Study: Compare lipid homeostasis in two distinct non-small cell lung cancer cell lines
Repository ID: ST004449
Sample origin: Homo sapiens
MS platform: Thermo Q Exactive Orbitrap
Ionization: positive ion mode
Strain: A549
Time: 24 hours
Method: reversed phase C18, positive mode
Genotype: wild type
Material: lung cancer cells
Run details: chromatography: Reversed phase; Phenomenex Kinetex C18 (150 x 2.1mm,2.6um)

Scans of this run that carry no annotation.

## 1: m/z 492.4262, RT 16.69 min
+++ (40-100%): m/z 171.014
++ (10-40%): m/z 475.398, 391.306, 239.113, 223.117, 155.019, 153.003
+ (0-10%): m/z 483.724, 236.811, 180.124

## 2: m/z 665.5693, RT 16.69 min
+++ (40-100%): m/z 665.566, 647.650, 383.400, 381.383, 100.112
++ (10-40%): m/z 364.355, 356.156, 117.139, 56.912

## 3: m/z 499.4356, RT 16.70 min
+++ (40-100%): m/z 171.014
++ (10-40%): m/z 239.113, 155.019, 153.003
+ (0-10%): m/z 475.397, 391.307, 223.117

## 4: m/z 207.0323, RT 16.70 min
+++ (40-100%): m/z 207.031, 60.056
++ (10-40%): m/z 149.096, 119.140, 66.884, 66.056, 59.918

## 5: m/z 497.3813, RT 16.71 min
+++ (40-100%): m/z 497.380, 369.990, 138.115, 91.997
++ (10-40%): m/z 405.853, 377.778, 180.919, 70.877

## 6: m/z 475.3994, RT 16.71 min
+++ (40-100%): m/z 171.013, 64.978
++ (10-40%): m/z 297.730, 189.070, 123.147

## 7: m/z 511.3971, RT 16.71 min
+++ (40-100%): m/z 511.396, 324.330, 292.243, 264.956, 101.114, 88.946

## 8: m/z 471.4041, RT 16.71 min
+++ (40-100%): m/z 237.133, 185.029, 169.034, 167.018, 153.039
++ (10-40%): m/z 405.321, 151.024
+ (0-10%): m/z 253.127, 79.899

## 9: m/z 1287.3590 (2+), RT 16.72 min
+++ (40-100%): m/z 359.027, 355.069, 299.061, 285.009
++ (10-40%): m/z 429.090, 361.026, 360.029, 357.068, 356.070, 300.061, 287.008, 286.009, 268.977, 225.042

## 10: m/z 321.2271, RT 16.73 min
+++ (40-100%): m/z 167.902, 104.992, 98.984, 91.113, 80.948
++ (10-40%): m/z 154.074

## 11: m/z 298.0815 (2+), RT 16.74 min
+++ (40-100%): m/z 300.061
++ (10-40%): m/z 284.030, 282.051

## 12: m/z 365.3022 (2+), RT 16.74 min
+++ (40-100%): m/z 203.052
++ (10-40%): m/z 185.042

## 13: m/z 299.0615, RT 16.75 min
+++ (40-100%): m/z 285.027, 283.049
++ (10-40%): m/z 299.060, 268.995, 91.057
+ (0-10%): m/z 267.016, 227.040, 184.204, 135.002, 113.954, 93.054, 59.055

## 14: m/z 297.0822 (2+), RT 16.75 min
+++ (40-100%): m/z 299.061
++ (10-40%): m/z 283.030, 281.050

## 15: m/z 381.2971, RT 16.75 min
+++ (40-100%): m/z 381.293
++ (10-40%): m/z 193.144, 186.999, 108.912, 108.115

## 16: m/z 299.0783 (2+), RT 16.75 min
+++ (40-100%): m/z 301.059
++ (10-40%): m/z 285.027
+ (0-10%): m/z 283.048

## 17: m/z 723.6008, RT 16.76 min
+++ (40-100%): m/z 723.601
++ (10-40%): m/z 445.270
+ (0-10%): m/z 464.561, 302.156, 83.024

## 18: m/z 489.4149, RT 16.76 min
+++ (40-100%): m/z 478.037, 91.991, 80.948, 50.066

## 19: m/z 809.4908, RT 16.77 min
+++ (40-100%): m/z 230.113, 222.278, 134.056, 123.986, 120.891, 95.085, 69.934, 65.947, 61.044

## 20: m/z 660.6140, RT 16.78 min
+++ (40-100%): m/z 171.014
++ (10-40%): m/z 643.584, 391.305, 155.019, 153.004
+ (0-10%): m/z 389.291, 137.008, 91.998

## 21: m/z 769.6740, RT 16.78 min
+++ (40-100%): m/z 769.671, 229.001, 214.985
++ (10-40%): m/z 272.785, 272.009, 213.005, 184.072, 128.161

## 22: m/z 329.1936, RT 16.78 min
+++ (40-100%): m/z 98.984
++ (10-40%): m/z 255.119, 197.078, 183.062, 123.041
+ (0-10%): m/z 300.936, 181.082, 174.993, 55.928

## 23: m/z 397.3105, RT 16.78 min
+++ (40-100%): m/z 397.313, 248.891, 218.959, 215.781, 119.126, 80.948

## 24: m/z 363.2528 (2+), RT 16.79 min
+++ (40-100%): m/z 149.023, 57.070

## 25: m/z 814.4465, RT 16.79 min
+++ (40-100%): m/z 675.138, 644.757, 485.007, 420.446, 412.934, 347.786, 234.939, 141.084

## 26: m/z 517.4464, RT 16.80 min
+++ (40-100%): m/z 251.343, 171.015, 149.704, 117.301, 62.951, 60.192, 56.175

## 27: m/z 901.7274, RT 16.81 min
+++ (40-100%): m/z 184.073
++ (10-40%): m/z 901.715, 783.168, 91.992
+ (0-10%): m/z 702.421, 515.607, 492.520, 374.172

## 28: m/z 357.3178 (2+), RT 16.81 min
+++ (40-100%): m/z 95.016
++ (10-40%): m/z 105.036, 77.005, 61.010
+ (0-10%): m/z 131.088, 117.072, 79.021

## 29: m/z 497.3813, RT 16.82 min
+++ (40-100%): m/z 497.378
++ (10-40%): m/z 422.019, 242.130, 225.181, 214.990, 131.023

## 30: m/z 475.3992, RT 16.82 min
+++ (40-100%): m/z 171.014, 64.977
++ (10-40%): m/z 301.831, 215.774, 52.997

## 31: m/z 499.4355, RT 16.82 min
+++ (40-100%): m/z 171.014
++ (10-40%): m/z 475.399, 391.306, 239.112, 155.019, 153.003
+ (0-10%): m/z 223.118, 221.102

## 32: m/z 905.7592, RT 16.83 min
+++ (40-100%): m/z 184.073
+ (0-10%): m/z 706.434, 516.830, 189.787, 86.096

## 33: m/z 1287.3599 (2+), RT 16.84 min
+++ (40-100%): m/z 359.027, 356.069, 355.069, 299.061, 285.009
++ (10-40%): m/z 429.086, 361.025, 360.027, 357.068, 300.061, 286.009, 268.979, 225.043, 223.064

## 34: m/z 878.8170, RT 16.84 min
+++ (40-100%): m/z 763.109, 698.001, 605.545, 577.514, 184.073, 109.101, 95.085
++ (10-40%): m/z 91.998, 85.101, 81.070

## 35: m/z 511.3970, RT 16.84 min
+++ (40-100%): m/z 421.839, 270.751, 138.858, 57.156, 50.482

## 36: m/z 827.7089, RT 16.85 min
+++ (40-100%): m/z 827.702
++ (10-40%): m/z 628.401, 562.246, 303.141, 212.885, 202.777, 149.156, 83.884, 75.929, 71.086, 69.069

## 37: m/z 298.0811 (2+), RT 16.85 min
+++ (40-100%): m/z 300.062
++ (10-40%): m/z 284.030
+ (0-10%): m/z 282.050

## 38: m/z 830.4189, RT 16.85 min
+++ (40-100%): m/z 630.022, 483.526, 475.717, 457.368, 332.920, 280.126, 272.773, 130.019, 83.056, 75.935, 74.024, 67.995

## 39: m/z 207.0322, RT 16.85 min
+++ (40-100%): m/z 207.032, 161.131, 64.977, 60.056
++ (10-40%): m/z 149.096, 147.116, 133.101, 91.895, 81.070, 75.008, 71.051

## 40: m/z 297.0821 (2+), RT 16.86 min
+++ (40-100%): m/z 299.061
++ (10-40%): m/z 283.030, 281.050

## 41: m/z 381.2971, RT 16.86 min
+++ (40-100%): m/z 381.295
++ (10-40%): m/z 167.898, 139.136, 124.066, 112.098

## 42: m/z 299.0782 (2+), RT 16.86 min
+++ (40-100%): m/z 301.059
++ (10-40%): m/z 285.028
+ (0-10%): m/z 283.049

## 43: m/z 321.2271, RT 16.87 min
+++ (40-100%): m/z 314.265, 281.147, 272.700, 104.992, 98.984, 80.948, 71.085

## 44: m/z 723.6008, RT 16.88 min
+++ (40-100%): m/z 723.596
++ (10-40%): m/z 617.240, 428.435, 404.209, 360.386, 355.832
+ (0-10%): m/z 91.998

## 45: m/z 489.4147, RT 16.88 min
+++ (40-100%): m/z 307.376, 305.154, 176.049, 121.087, 113.984, 91.991, 89.059, 75.046, 68.097, 52.980, 50.936

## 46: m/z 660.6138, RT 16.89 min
+++ (40-100%): m/z 171.013
++ (10-40%): m/z 643.585, 391.304, 155.019, 153.002

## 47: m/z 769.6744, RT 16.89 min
+++ (40-100%): m/z 229.001, 214.985
++ (10-40%): m/z 769.665, 483.172, 247.010, 213.006, 197.011, 78.960

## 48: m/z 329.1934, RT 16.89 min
+++ (40-100%): m/z 98.984
++ (10-40%): m/z 255.120, 197.078, 183.063, 181.083, 123.041
+ (0-10%): m/z 329.194, 272.108, 174.992, 149.892, 137.057, 91.993, 88.989, 76.053

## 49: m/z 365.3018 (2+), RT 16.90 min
+++ (40-100%): m/z 203.052, 185.042

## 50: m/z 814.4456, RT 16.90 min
+++ (40-100%): m/z 814.441, 576.466, 273.101, 134.919, 121.017, 104.968, 77.026

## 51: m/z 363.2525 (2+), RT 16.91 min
+++ (40-100%): m/z 149.023, 57.070

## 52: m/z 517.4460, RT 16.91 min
+++ (40-100%): m/z 299.054, 215.185, 189.436, 143.424, 124.232, 114.495, 65.727, 65.292, 61.683, 54.216, 53.912, 53.358, 50.765

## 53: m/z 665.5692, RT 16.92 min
+++ (40-100%): m/z 665.567, 647.641, 383.400, 381.382, 100.112
++ (10-40%): m/z 483.792, 384.322, 366.370, 364.357, 354.927

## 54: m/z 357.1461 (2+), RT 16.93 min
+++ (40-100%): m/z 95.016
++ (10-40%): m/z 357.146, 77.005
+ (0-10%): m/z 117.073, 105.036, 79.021, 75.026, 61.011

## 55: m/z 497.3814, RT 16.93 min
+++ (40-100%): m/z 497.378
++ (10-40%): m/z 483.041, 472.310, 447.470, 275.024, 255.125, 156.059, 139.012

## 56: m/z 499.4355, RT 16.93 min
+++ (40-100%): m/z 171.014
++ (10-40%): m/z 391.304, 239.113, 155.019, 153.003
+ (0-10%): m/z 475.399, 223.118, 137.008

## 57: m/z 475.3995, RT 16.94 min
+++ (40-100%): m/z 171.014, 64.977
++ (10-40%): m/z 153.004, 102.959, 79.049, 74.060, 66.959

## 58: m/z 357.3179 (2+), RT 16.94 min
+++ (40-100%): m/z 95.016
++ (10-40%): m/z 77.005
+ (0-10%): m/z 131.088, 105.036, 93.037, 79.021, 75.026, 61.010

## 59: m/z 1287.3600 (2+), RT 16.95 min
+++ (40-100%): m/z 359.027, 355.069, 299.061, 285.008
++ (10-40%): m/z 1088.699, 429.090, 361.025, 360.027, 356.068, 300.061, 287.006, 286.010, 268.977, 225.042

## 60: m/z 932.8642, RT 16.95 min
+++ (40-100%): m/z 812.425, 633.582, 605.544, 577.812, 184.073, 95.086
++ (10-40%): m/z 766.845, 698.469, 456.446, 355.280, 174.962, 130.159, 83.085
